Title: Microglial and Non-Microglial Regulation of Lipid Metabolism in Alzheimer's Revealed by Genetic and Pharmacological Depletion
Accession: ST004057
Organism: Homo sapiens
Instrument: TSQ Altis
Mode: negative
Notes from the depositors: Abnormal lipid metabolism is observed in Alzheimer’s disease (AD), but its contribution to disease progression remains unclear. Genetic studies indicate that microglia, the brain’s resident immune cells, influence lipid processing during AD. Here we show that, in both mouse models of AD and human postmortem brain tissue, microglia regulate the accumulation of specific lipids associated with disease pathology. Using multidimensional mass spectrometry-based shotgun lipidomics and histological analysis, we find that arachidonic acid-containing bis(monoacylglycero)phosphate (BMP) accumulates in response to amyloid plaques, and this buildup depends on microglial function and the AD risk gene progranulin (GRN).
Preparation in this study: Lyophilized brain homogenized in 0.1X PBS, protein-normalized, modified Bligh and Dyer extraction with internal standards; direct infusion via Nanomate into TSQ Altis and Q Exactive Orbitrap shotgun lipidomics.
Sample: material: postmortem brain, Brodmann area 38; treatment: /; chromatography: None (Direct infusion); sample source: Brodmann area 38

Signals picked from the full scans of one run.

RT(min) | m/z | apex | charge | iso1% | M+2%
0.24 | 930.3 | 3.3e4 | - | - | -
0.25 | 676.6 | 1.0e5 | - | - | -
0.25 | 920.8 | 9.2e4 | - | - | -
0.25 | 880.5 | 8.7e4 | - | - | -
0.25 | 649.9 | 8.3e4 | - | - | -
0.25 | 732.8 | 8.0e4 | - | - | -
0.25 | 878.4 | 6.9e4 | - | - | -
0.25 | 754.4 | 6.8e4 | - | - | -
0.25 | 927.8 | 6.0e4 | - | - | -
0.25 | 971.0 | 5.7e4 | 1 | 77 | -
0.25 | 729.3 | 5.7e4 | - | - | -
0.25 | 829.1 | 5.6e4 | - | - | -
0.25 | 923.6 | 5.5e4 | - | - | -
0.25 | 979.5 | 5.1e4 | - | - | -
0.25 | 953.1 | 4.8e4 | - | - | -
0.25 | 990.6 | 4.7e4 | - | - | -
0.25 | 915.9 | 4.4e4 | - | - | -
0.25 | 994.1 | 4.3e4 | - | - | -
0.25 | 993.2 | 4.0e4 | - | - | -
0.25 | 926.7 | 3.8e4 | - | - | -
0.25 | 985.6 | 3.3e4 | 1 | 98 | -
0.27 | 688.9 | 1.3e5 | - | - | -
0.27 | 662.7 | 9.1e4 | - | - | -
0.27 | 668.9 | 7.9e4 | - | - | -
0.27 | 876.3 | 7.5e4 | - | - | -
0.27 | 801.1 | 7.2e4 | - | - | -
0.27 | 868.8 | 7.0e4 | - | - | -
0.27 | 603.8 | 6.8e4 | - | - | -
0.27 | 611.5 | 6.4e4 | - | - | -
0.27 | 704.1 | 6.3e4 | - | - | -
0.27 | 604.7 | 6.2e4 | - | - | -
0.27 | 706.5 | 5.9e4 | - | - | -
0.27 | 919.0 | 5.7e4 | - | - | -
0.27 | 853.2 | 5.6e4 | - | - | -
0.27 | 950.6 | 5.4e4 | - | - | -
0.27 | 969.4 | 4.7e4 | - | - | -
0.27 | 994.6 | 4.5e4 | - | - | -
0.28 | 690.4 | 9.7e4 | - | - | -
0.28 | 697.5 | 8.7e4 | - | - | -
0.28 | 706.0 | 8.5e4 | - | - | -
